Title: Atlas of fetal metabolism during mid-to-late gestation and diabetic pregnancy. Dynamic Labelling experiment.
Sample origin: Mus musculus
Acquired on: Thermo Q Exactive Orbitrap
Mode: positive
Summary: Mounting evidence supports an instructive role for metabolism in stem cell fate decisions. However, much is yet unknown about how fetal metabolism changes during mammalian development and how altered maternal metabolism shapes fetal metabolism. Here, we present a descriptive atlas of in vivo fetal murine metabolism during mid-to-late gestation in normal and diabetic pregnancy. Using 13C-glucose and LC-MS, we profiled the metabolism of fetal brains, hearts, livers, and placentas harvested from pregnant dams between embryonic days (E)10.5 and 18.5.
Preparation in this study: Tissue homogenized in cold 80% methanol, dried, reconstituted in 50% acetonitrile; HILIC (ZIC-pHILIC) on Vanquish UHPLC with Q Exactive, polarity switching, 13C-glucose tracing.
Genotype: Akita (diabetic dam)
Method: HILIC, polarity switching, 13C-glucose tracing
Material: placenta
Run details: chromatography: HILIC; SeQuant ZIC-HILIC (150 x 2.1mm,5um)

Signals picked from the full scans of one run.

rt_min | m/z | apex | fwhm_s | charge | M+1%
23.08 | 138.0908 | 5.9e3 | 24 | - | -
23.13 | 360.3220 | 7.4e4 | 10 | - | -
23.13 | 228.2313 | 6.5e4 | 14 | - | -
23.13 | 180.9634 | 5.9e4 | 60 | - | -
23.13 | 200.2002 | 5.5e4 | 14 | - | -
23.13 | 172.1690 | 4.0e4 | 14 | - | -
23.13 | 210.1846 | 3.4e4 | 14 | - | -
23.13 | 186.1847 | 2.7e4 | 17 | - | -
23.13 | 125.0708 | 2.7e4 | 24 | - | -
23.13 | 220.1687 | 2.1e4 | 14 | - | -
23.13 | 144.1379 | 1.8e4 | 17 | - | -
23.13 | 154.1222 | 1.6e4 | 17 | - | -
23.13 | 169.1329 | 1.6e4 | 30 | - | -
23.13 | 168.1377 | 1.6e4 | 14 | - | -
23.13 | 284.2936 | 1.5e4 | 10 | - | -
23.13 | 162.9529 | 1.4e4 | 34 | - | -
23.13 | 209.0590 | 1.3e4 | 10 | - | -
23.13 | 206.9425 | 1.3e4 | 37 | - | -
23.13 | 166.1222 | 1.2e4 | 14 | - | -
23.13 | 180.1014 | 1.0e4 | 24 | - | -
23.13 | 181.1217 | 9.2e3 | 27 | - | -
23.13 | 113.1086 | 8.9e3 | 14 | - | -
23.13 | 272.9140 | 8.1e3 | 56 | - | -
23.13 | 316.9037 | 6.4e3 | 56 | - | -
23.13 | 150.0909 | 5.9e3 | 17 | - | -
23.13 | 138.0658 | 5.0e3 | 325 | - | -
23.13 | 202.9453 | 4.8e3 | 60 | - | -
23.19 | 95.0606 | 6.5e4 | 61 | - | -
23.19 | 112.1148 | 4.5e4 | 14 | - | -
23.19 | 122.0962 | 3.7e4 | 17 | - | -
23.19 | 295.0692 | 3.3e4 | 10 | - | -
23.19 | 112.1077 | 1.8e4 | 31 | - | -
23.19 | 286.9271 | 1.8e4 | 31 | - | -
23.19 | 136.0753 | 6.6e3 | 293 | - | -
23.25 | 90.0916 | 4.1e4 | 214 | - | -
23.25 | 128.9680 | 6.4e3 | 10 | - | -
23.31 | 680.4775 | 6.2e4 | 24 | 1 | 41
23.31 | 274.2728 | 4.5e4 | 17 | - | -
23.31 | 216.0657 | 3.0e4 | 112 | - | -
23.31 | 369.3822 | 1.4e4 | 31 | 1 | 34
23.31 | 341.3510 | 1.4e4 | 31 | - | -
23.31 | 128.9452 | 1.1e4 | 67 | - | -
23.31 | 158.0958 | 1.0e4 | 14 | - | -
23.31 | 285.2888 | 8.4e3 | 24 | - | -
23.31 | 409.1422 | 5.0e3 | 34 | - | -
23.31 | 137.0707 | 3.7e3 | 41 | - | -
23.31 | 110.0714 | 3.5e3 | 55 | - | -
23.36 | 246.2417 | 6.1e4 | 17 | - | -
23.36 | 685.4328 | 2.1e4 | 24 | 1 | 46
23.36 | 313.3199 | 1.5e4 | 31 | 1 | 22
23.36 | 154.0527 | 1.4e4 | 55 | - | -
23.36 | 122.0599 | 9.1e3 | 76 | - | -
23.36 | 144.0804 | 7.6e3 | 20 | - | -
23.36 | 130.0648 | 4.6e3 | 21 | - | -
23.42 | 218.2107 | 2.1e4 | 21 | - | -
23.42 | 145.0755 | 1.4e4 | 17 | - | -
23.42 | 114.1276 | 4.0e3 | 118 | - | -
23.42 | 398.8833 | 3.1e3 | 31 | - | -
23.42 | 182.0477 | 2.6e3 | 27 | - | -
23.47 | 168.0684 | 7.2e4 | 79 | 1 | 6
23.47 | 206.0241 | 1.5e4 | 100 | - | -
23.47 | 512.5018 | 7.0e3 | 21 | - | -
23.47 | 634.8178 | 3.5e3 | 42 | - | -
23.47 | 427.1526 | 3.1e3 | 38 | - | -
23.47 | 84.0810 | 2.9e3 | 14 | - | -
23.47 | 124.0869 | 2.5e3 | 28 | - | -
23.47 | 240.1219 | 2.4e3 | 28 | - | -
23.53 | 647.4561 | 1.1e4 | 31 | 1 | 50
23.53 | 387.1601 | 3.9e3 | 52 | - | -
23.53 | 90.0551 | 3.2e3 | 69 | - | -
23.53 | 355.3668 | 3.2e3 | 114 | - | -
23.53 | 131.1255 | 3.1e3 | 42 | - | -
23.53 | 425.1160 | 2.8e3 | 31 | - | -
23.53 | 457.4145 | 2.8e3 | 24 | - | -
23.53 | 213.0354 | 2.7e3 | 76 | - | -
23.60 | 136.1118 | 5.8e3 | 41 | - | -
23.60 | 146.1171 | 3.5e3 | 149 | - | -
23.60 | 448.8488 | 3.1e3 | 25 | - | -
23.65 | 540.5326 | 4.8e3 | 42 | - | -
23.65 | 286.2730 | 2.5e3 | 31 | - | -
23.76 | 130.1223 | 3.2e4 | 86 | - | -
23.76 | 232.0396 | 2.2e4 | 86 | - | -
23.76 | 160.9664 | 4.0e3 | 90 | - | -
23.76 | 445.1181 | 2.9e3 | 42 | - | -
23.76 | 128.9317 | 2.7e3 | 27 | - | -
23.76 | 132.1016 | 2.4e3 | 42 | - | -
23.76 | 230.9155 | 2.3e3 | 28 | - | -
23.82 | 182.0840 | 4.3e3 | 83 | - | -
23.82 | 143.0809 | 4.1e3 | 265 | - | -
23.82 | 215.1635 | 3.2e3 | 111 | - | -
23.82 | 101.0711 | 3.2e3 | 41 | - | -
23.82 | 313.2835 | 3.1e3 | 14 | - | -
23.82 | 130.0494 | 2.6e3 | 28 | - | -
23.82 | 149.1321 | 2.0e3 | 41 | - | -
23.88 | 369.0218 | 6.1e4 | 52 | 1 | 18
23.88 | 112.1080 | 1.7e4 | 28 | - | -
23.88 | 415.0117 | 8.8e3 | 59 | - | -
23.88 | 160.9008 | 4.0e3 | 97 | - | -
23.88 | 398.8391 | 3.1e3 | 42 | - | -
23.88 | 200.1638 | 2.8e3 | 62 | - | -
23.88 | 141.1019 | 2.8e3 | 149 | - | -
23.88 | 148.0962 | 2.7e3 | 27 | - | -
23.88 | 990.7540 | 2.1e3 | 38 | - | -
23.94 | 413.0113 | 1.0e4 | 65 | - | -
23.94 | 133.0856 | 2.9e3 | 52 | - | -
23.94 | 187.0958 | 2.1e3 | 24 | - | -
24.00 | 156.1014 | 2.7e3 | 76 | - | -
24.00 | 136.0865 | 1.9e3 | 17 | - | -
24.06 | 78.9560 | 3.0e3 | 69 | - | -
24.06 | 446.9989 | 2.2e3 | 24 | - | -
24.06 | 144.9299 | 2.1e3 | 38 | - | -
24.11 | 91.0949 | 2.3e3 | 35 | - | -
24.17 | 183.1374 | 2.3e3 | 20 | - | -
24.23 | 482.4031 | 2.2e3 | 24 | - | -
24.23 | 169.0967 | 1.9e3 | 35 | - | -
24.28 | 573.9491 | 3.5e3 | 135 | - | -
24.28 | 242.1571 | 3.1e3 | 80 | - | -
24.28 | 262.1428 | 2.9e3 | 45 | - | -
24.28 | 128.9321 | 2.6e3 | 35 | - | -
24.28 | 179.1062 | 2.2e3 | 24 | - | -
24.28 | 427.1798 | 1.8e3 | 31 | - | -
24.34 | 244.1322 | 2.8e3 | 69 | - | -
24.34 | 910.7172 | 2.2e3 | 35 | - | -
24.34 | 114.0932 | 2.2e3 | 20 | - | -
24.40 | 95.0857 | 6.3e4 | 38 | - | -
24.40 | 128.9681 | 5.8e3 | 59 | - | -
24.40 | 112.1236 | 4.8e3 | 97 | - | -
24.40 | 476.3042 | 1.9e3 | 66 | - | -
24.45 | 153.1018 | 2.9e3 | 62 | - | -
24.45 | 130.0648 | 2.6e3 | 38 | - | -
24.52 | 198.1846 | 2.9e3 | 59 | - | -
24.52 | 181.0965 | 2.6e3 | 128 | - | -
24.52 | 815.7450 | 2.4e3 | 31 | - | -
24.57 | 128.9486 | 4.0e4 | 89 | - | -
24.57 | 950.7354 | 3.0e3 | 62 | - | -
24.57 | 398.8386 | 2.4e3 | 42 | - | -
24.63 | 94.0653 | 4.0e3 | 180 | - | -
24.63 | 283.1017 | 3.7e3 | 166 | - | -
24.63 | 185.1531 | 2.8e3 | 59 | - | -
24.63 | 665.8178 | 2.7e3 | 52 | - | -
24.63 | 112.0507 | 2.6e3 | 45 | - | -
24.63 | 300.2003 | 2.4e3 | 28 | - | -
24.69 | 678.7696 | 3.4e3 | 24 | - | -
24.69 | 173.0915 | 3.1e3 | 28 | - | -
24.69 | 138.0907 | 2.6e3 | 31 | - | -
24.69 | 393.4425 | 2.5e3 | 21 | - | -
24.69 | 370.1844 | 1.9e3 | 24 | - | -
24.74 | 299.3045 | 2.7e3 | 80 | - | -
24.74 | 204.1221 | 2.6e3 | 31 | - | -
24.74 | 394.3509 | 2.4e3 | 45 | - | -
24.80 | 112.1080 | 2.6e4 | 80 | - | -
24.80 | 280.1612 | 2.4e3 | 48 | - | -
24.86 | 91.0545 | 2.1e4 | 42 | - | -
24.86 | 124.0870 | 3.0e3 | 62 | - | -
24.86 | 700.7628 | 2.8e3 | 17 | - | -
24.86 | 157.1217 | 2.3e3 | 17 | - | -
24.92 | 361.0318 | 3.3e3 | 114 | - | -
24.92 | 315.2518 | 2.7e3 | 69 | - | -
24.92 | 200.2003 | 2.5e3 | 45 | - | -
24.92 | 251.1993 | 2.3e3 | 73 | - | -
24.98 | 112.1082 | 2.7e4 | 48 | - | -
24.98 | 169.0717 | 2.4e3 | 21 | - | -
24.98 | 99.0805 | 2.3e3 | 90 | - | -
25.03 | 327.3356 | 3.5e3 | 87 | - | -
25.03 | 529.9228 | 3.3e3 | 80 | - | -
25.03 | 447.3454 | 2.8e3 | 56 | - | -
25.03 | 150.1118 | 2.7e3 | 90 | - | -
25.03 | 372.0253 | 2.1e3 | 28 | - | -
25.03 | 108.0445 | 2.0e3 | 35 | - | -
25.09 | 572.8031 | 3.8e3 | 35 | - | -
25.09 | 526.4290 | 3.4e3 | 76 | - | -
25.09 | 406.2209 | 3.3e3 | 87 | - | -
25.09 | 530.4059 | 2.9e3 | 38 | - | -
25.09 | 813.7700 | 2.7e3 | 28 | - | -
25.09 | 163.0383 | 2.3e3 | 93 | - | -
25.15 | 95.0857 | 7.3e4 | 55 | - | -
25.15 | 659.7751 | 3.9e3 | 59 | - | -
25.15 | 129.0907 | 3.3e3 | 104 | - | -
25.15 | 183.1373 | 3.2e3 | 69 | - | -
25.15 | 195.1373 | 3.2e3 | 169 | - | -
25.15 | 200.1637 | 2.5e3 | 35 | - | -
25.15 | 371.1607 | 2.1e3 | 35 | - | -
25.20 | 138.0657 | 3.3e3 | 45 | - | -
25.20 | 249.1839 | 2.6e3 | 38 | - | -
25.20 | 152.1064 | 2.5e3 | 28 | - | -
25.27 | 531.8297 | 2.8e3 | 31 | - | -
25.27 | 253.1786 | 2.7e3 | 107 | - | -
25.27 | 137.0246 | 2.2e3 | 17 | - | -
25.32 | 554.8117 | 3.3e3 | 66 | - | -
25.32 | 141.1382 | 3.2e3 | 156 | - | -
25.32 | 990.7516 | 3.1e3 | 24 | - | -
25.32 | 689.7708 | 3.0e3 | 69 | - | -
25.32 | 357.1456 | 2.8e3 | 38 | - | -
25.38 | 90.0916 | 2.9e4 | 17 | - | -
25.38 | 234.9288 | 5.2e3 | 145 | - | -
25.38 | 112.1257 | 4.1e3 | 24 | - | -
25.38 | 194.0974 | 3.6e3 | 90 | - | -
25.38 | 88.0396 | 2.4e3 | 153 | - | -
25.44 | 126.0549 | 2.8e3 | 166 | - | -
25.44 | 212.1635 | 2.4e3 | 45 | - | -
